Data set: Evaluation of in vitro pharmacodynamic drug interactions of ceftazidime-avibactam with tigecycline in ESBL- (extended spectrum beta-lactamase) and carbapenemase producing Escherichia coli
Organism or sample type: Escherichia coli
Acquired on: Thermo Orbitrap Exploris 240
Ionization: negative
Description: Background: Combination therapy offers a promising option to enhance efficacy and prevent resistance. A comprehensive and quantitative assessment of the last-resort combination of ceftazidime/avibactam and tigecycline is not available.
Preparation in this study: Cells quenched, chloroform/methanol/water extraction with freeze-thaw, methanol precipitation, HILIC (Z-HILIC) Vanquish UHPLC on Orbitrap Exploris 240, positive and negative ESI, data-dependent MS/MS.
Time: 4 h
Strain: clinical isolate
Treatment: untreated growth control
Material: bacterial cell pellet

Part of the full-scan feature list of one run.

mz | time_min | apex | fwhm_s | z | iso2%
61.0182 | 13.48 | 1.8e6 | 4 | - | -
364.0828 | 13.48 | 8.9e4 | 4 | - | -
61.0182 | 13.49 | 2.0e6 | 4 | - | -
96.9602 | 13.49 | 2.0e6 | 5 | - | -
195.9061 | 13.49 | 7.0e5 | 7 | 1 | 3
191.0200 | 13.49 | 5.0e5 | 4 | 1 | -
192.9116 | 13.49 | 2.5e5 | 6 | - | -
205.0356 | 13.49 | 1.3e5 | 6 | - | -
174.9377 | 13.49 | 1.2e5 | 3 | - | -
196.8952 | 13.49 | 1.1e5 | 4 | - | -
236.9882 | 13.49 | 1.1e5 | 4 | - | -
196.9026 | 13.49 | 1.1e5 | 6 | 1 | -
138.9709 | 13.49 | 9.1e4 | 5 | - | -
265.1481 | 13.49 | 8.3e4 | 6 | - | -
237.9532 | 13.49 | 8.3e4 | 12 | - | -
216.9097 | 13.49 | 7.9e4 | 6 | - | -
439.0970 | 13.50 | 1.1e5 | 9 | 1 | -
822.6266 | 13.51 | 2.0e5 | 9 | 3 | -
61.0182 | 13.52 | 1.9e6 | 4 | - | -
170.8335 | 13.52 | 7.2e4 | 11 | - | -
61.0182 | 13.55 | 2.0e6 | 6 | - | -
165.0195 | 13.55 | 3.5e5 | 18 | - | -
106.0412 | 13.56 | 2.9e5 | 4 | - | -
73.0296 | 13.58 | 4.4e5 | 5 | - | -
208.9348 | 13.59 | 5.1e5 | 62 | - | -
210.9319 | 13.59 | 2.0e5 | 26 | - | -
61.0182 | 13.60 | 1.9e6 | 2 | - | -
73.0296 | 13.62 | 4.5e5 | 6 | - | -
288.9092 | 13.62 | 9.3e4 | 17 | - | -
61.0182 | 13.65 | 2.0e6 | 5 | - | -
258.0386 | 13.66 | 1.1e5 | 8 | - | -
313.9312 | 13.68 | 2.7e5 | 16 | - | -
146.9661 | 13.69 | 4.4e5 | 14 | - | -
106.0412 | 13.70 | 2.4e5 | 2 | - | -
65.0146 | 13.70 | 2.4e5 | 67 | - | -
232.9249 | 13.70 | 1.2e5 | 18 | - | -
184.9859 | 13.71 | 5.7e5 | 6 | 1 | -
314.9307 | 13.71 | 9.0e4 | 13 | - | -
61.0182 | 13.72 | 1.9e6 | 5 | - | -
235.9538 | 13.72 | 2.3e5 | 24 | - | -
286.9122 | 13.72 | 2.1e5 | 17 | - | -
73.0296 | 13.73 | 4.3e5 | 3 | - | -
252.9788 | 13.73 | 9.5e4 | 58 | - | -
141.0171 | 13.74 | 2.1e6 | 7 | - | -
179.0384 | 13.75 | 1.8e5 | 39 | - | -
250.9818 | 13.77 | 2.6e5 | 55 | - | -
83.0252 | 13.79 | 4.1e5 | 4 | - | -
73.0296 | 13.80 | 4.4e5 | 6 | - | -
61.0182 | 13.81 | 2.0e6 | 7 | - | -
61.0182 | 13.84 | 1.9e6 | 2 | - | -
808.6229 | 13.86 | 3.9e5 | 9 | 3 | -
429.0883 | 13.88 | 6.6e5 | 18 | 1 | 9
356.0872 | 13.88 | 1.8e5 | 6 | 1 | 8
61.0182 | 13.89 | 2.0e6 | 4 | - | -
340.1131 | 13.89 | 3.8e5 | 6 | 1 | -
362.0953 | 13.89 | 9.3e4 | 6 | - | -
378.0692 | 13.89 | 8.1e4 | 6 | - | -
73.0296 | 13.90 | 4.4e5 | 6 | - | -
165.0195 | 13.90 | 3.7e5 | 7 | - | -
141.0171 | 13.92 | 2.0e6 | 15 | - | -
179.0383 | 13.92 | 1.8e5 | 19 | - | -
356.1721 | 13.92 | 9.1e4 | 26 | - | -
274.1411 | 13.93 | 1.6e5 | 5 | 1 | -
306.0656 | 13.93 | 1.1e5 | 5 | - | -
73.0296 | 13.95 | 4.8e5 | 4 | - | -
306.0768 | 13.95 | 2.9e5 | 16 | - | -
115.0038 | 13.95 | 1.1e5 | 9 | - | -
487.1354 | 13.96 | 1.1e5 | 7 | - | -
89.0245 | 13.97 | 3.8e5 | 13 | - | -
489.0932 | 13.97 | 2.1e5 | 6 | 1 | -
801.3247 | 13.97 | 1.8e5 | 5 | 1 | 8
205.0355 | 13.97 | 1.7e5 | 9 | - | -
817.2982 | 13.97 | 8.3e4 | 6 | 1 | -
83.0252 | 13.98 | 5.5e5 | 30 | - | -
779.3423 | 13.98 | 3.1e5 | 5 | 1 | 12
106.0412 | 13.98 | 2.9e5 | 3 | - | -
97.2931 | 13.98 | 9.2e4 | 6 | - | -
411.1503 | 13.99 | 1.0e6 | 9 | 1 | 3
191.0199 | 13.99 | 6.0e5 | 8 | 1 | -
73.0296 | 13.99 | 4.8e5 | 5 | - | -
427.1241 | 13.99 | 4.4e5 | 8 | 1 | 6
445.0880 | 14.00 | 4.3e5 | 6 | 1 | 35
236.9881 | 14.00 | 2.7e5 | 7 | - | -
426.0228 | 14.00 | 1.4e5 | 11 | - | -
386.1214 | 14.00 | 1.3e5 | 6 | 1 | -
225.0883 | 14.00 | 7.5e4 | 11 | - | -
433.1321 | 14.01 | 1.5e5 | 10 | 1 | -
341.1471 | 14.01 | 8.5e4 | 5 | - | -
61.0182 | 14.02 | 2.1e6 | 2 | - | -
263.4755 | 14.02 | 7.8e4 | 9 | - | -
449.1061 | 14.03 | 1.4e5 | 11 | 1 | -
505.9886 | 14.04 | 6.0e5 | 10 | 1 | -
165.0195 | 14.04 | 3.5e5 | 19 | - | -
61.0182 | 14.06 | 2.1e6 | 5 | - | -
527.9707 | 14.06 | 7.7e4 | 7 | - | -
192.9116 | 14.07 | 1.1e5 | 13 | - | -
235.9538 | 14.09 | 2.5e5 | 13 | - | -
141.0171 | 14.10 | 2.0e6 | 3 | - | -
73.0296 | 14.10 | 4.6e5 | 5 | - | -
272.8834 | 14.11 | 3.7e5 | 11 | - | -
273.8833 | 14.11 | 8.2e4 | 11 | 1 | -
156.9910 | 14.12 | 3.7e5 | 4 | - | -
402.0116 | 14.13 | 2.2e5 | 8 | 1 | -
210.9318 | 14.14 | 2.1e5 | 13 | - | -
286.9121 | 14.15 | 2.2e5 | 11 | - | -
288.9091 | 14.16 | 1.1e5 | 10 | - | -
313.9312 | 14.17 | 2.8e5 | 11 | - | -
61.0182 | 14.18 | 1.8e6 | 2 | - | -
156.9911 | 14.18 | 3.7e5 | 12 | - | -
106.0412 | 14.19 | 1.8e5 | 3 | - | -
89.0245 | 14.20 | 3.6e5 | 7 | - | -
604.0702 | 14.20 | 8.0e4 | 5 | - | -
61.0182 | 14.21 | 1.9e6 | 3 | - | -
620.0534 | 14.22 | 3.2e5 | 6 | 1 | 5
309.5235 | 14.22 | 8.3e4 | 5 | - | -
402.9955 | 14.22 | 7.2e4 | 7 | - | -
73.0296 | 14.24 | 4.4e5 | 9 | - | -
65.0146 | 14.24 | 2.5e5 | 19 | - | -
106.0412 | 14.24 | 2.4e5 | 2 | - | -
61.0181 | 14.25 | 2.0e6 | 4 | - | -
89.0245 | 14.25 | 3.4e5 | 2 | - | -
172.9581 | 14.26 | 6.1e5 | 18 | - | -
136.0995 | 14.27 | 6.9e5 | 10 | - | -
178.1214 | 14.27 | 5.4e5 | 10 | - | -
261.1278 | 14.27 | 3.8e5 | 16 | - | -
277.1017 | 14.27 | 1.3e5 | 14 | - | -
533.3682 | 14.27 | 8.4e4 | 7 | - | -
215.1013 | 14.27 | 8.1e4 | 9 | - | -
173.1046 | 14.29 | 1.7e6 | 9 | 1 | -
381.2390 | 14.29 | 2.7e5 | 9 | - | -
162.0982 | 14.29 | 2.0e5 | 9 | - | -
575.3650 | 14.29 | 1.4e5 | 8 | - | -
395.2336 | 14.29 | 1.2e5 | 9 | - | -
569.3447 | 14.29 | 7.3e4 | 6 | - | -
539.3884 | 14.30 | 1.9e5 | 6 | - | -
359.2570 | 14.30 | 1.9e5 | 7 | - | -
180.1217 | 14.30 | 1.8e5 | 9 | - | -
131.0828 | 14.30 | 1.3e5 | 10 | - | -
160.0825 | 14.30 | 1.1e5 | 14 | - | -
397.2129 | 14.30 | 1.0e5 | 9 | - | -
742.0680 | 14.31 | 5.4e5 | 6 | 1 | 7
375.2188 | 14.31 | 9.1e4 | 9 | - | -
83.0252 | 14.32 | 4.0e5 | 3 | - | -
264.1023 | 14.34 | 8.9e4 | 13 | - | -
61.0182 | 14.35 | 2.1e6 | 7 | - | -
73.0296 | 14.35 | 4.7e5 | 11 | - | -
237.0833 | 14.35 | 1.2e5 | 18 | - | -
106.0412 | 14.36 | 1.9e5 | 5 | - | -
119.0171 | 14.38 | 2.7e5 | 309 | - | -
61.0182 | 14.39 | 1.9e6 | 2 | - | -
73.0295 | 14.39 | 4.2e5 | 4 | - | -
89.0245 | 14.39 | 3.7e5 | 5 | - | -
65.0146 | 14.40 | 2.1e5 | 24 | - | -
146.9661 | 14.43 | 6.3e5 | 27 | - | -
61.0182 | 14.45 | 1.9e6 | 2 | - | -
156.9911 | 14.46 | 3.5e5 | 9 | - | -
444.0566 | 14.48 | 1.2e5 | 25 | - | -
141.0171 | 14.49 | 1.9e6 | 10 | - | -
73.0296 | 14.50 | 4.5e5 | 2 | - | -
156.9911 | 14.50 | 3.7e5 | 27 | - | -
133.0144 | 14.51 | 2.1e6 | 6 | - | -
184.9859 | 14.51 | 3.5e5 | 63 | - | -
78.9591 | 14.55 | 3.0e5 | 6 | - | -
305.0690 | 14.58 | 4.7e5 | 6 | 2 | -
611.1446 | 14.58 | 3.8e5 | 7 | 1 | 10
61.0182 | 14.59 | 1.9e6 | 3 | - | -
179.0383 | 14.59 | 1.8e5 | 61 | - | -
192.9116 | 14.59 | 1.4e5 | 8 | - | -
333.0291 | 14.59 | 8.1e4 | 6 | 2 | -
141.0171 | 14.60 | 1.8e6 | 8 | - | -
166.9753 | 14.60 | 8.8e5 | 6 | 1 | -
78.9591 | 14.60 | 6.3e5 | 5 | - | -
195.9060 | 14.60 | 3.5e5 | 9 | 1 | -
191.0200 | 14.60 | 3.5e5 | 6 | 1 | -
228.0516 | 14.60 | 2.6e5 | 8 | 1 | -
205.0356 | 14.60 | 1.8e5 | 5 | 1 | -
244.9526 | 14.60 | 1.5e5 | 4 | - | -
115.0038 | 14.60 | 1.4e5 | 41 | - | -
226.9421 | 14.60 | 8.1e4 | 3 | - | -
246.0621 | 14.61 | 6.9e5 | 8 | 1 | -
304.0611 | 14.61 | 1.1e5 | 6 | - | -
442.0177 | 14.62 | 1.6e5 | 11 | - | -
73.0296 | 14.63 | 4.8e5 | 4 | - | -
61.0182 | 14.67 | 2.0e6 | 3 | - | -
89.0245 | 14.67 | 3.8e5 | 14 | - | -
61.0182 | 14.69 | 2.0e6 | 3 | - | -
146.9662 | 14.69 | 8.4e5 | 24 | - | -
145.0985 | 14.69 | 4.0e5 | 8 | 1 | -
150.1152 | 14.69 | 2.1e5 | 8 | - | -
482.9617 | 14.69 | 1.8e5 | 13 | 1 | -
249.0956 | 14.69 | 1.3e5 | 9 | - | -
236.0962 | 14.69 | 9.5e4 | 9 | - | -
233.1217 | 14.70 | 3.7e5 | 11 | - | -
325.0839 | 14.70 | 1.9e5 | 8 | 1 | -
325.2264 | 14.70 | 8.3e4 | 8 | - | -
61.0182 | 14.71 | 1.9e6 | 4 | - | -
73.0296 | 14.71 | 4.8e5 | 8 | - | -
209.0772 | 14.71 | 1.1e5 | 11 | - | -
133.0144 | 14.72 | 2.1e6 | 14 | - | -
363.0354 | 14.74 | 4.3e5 | 8 | 1 | -
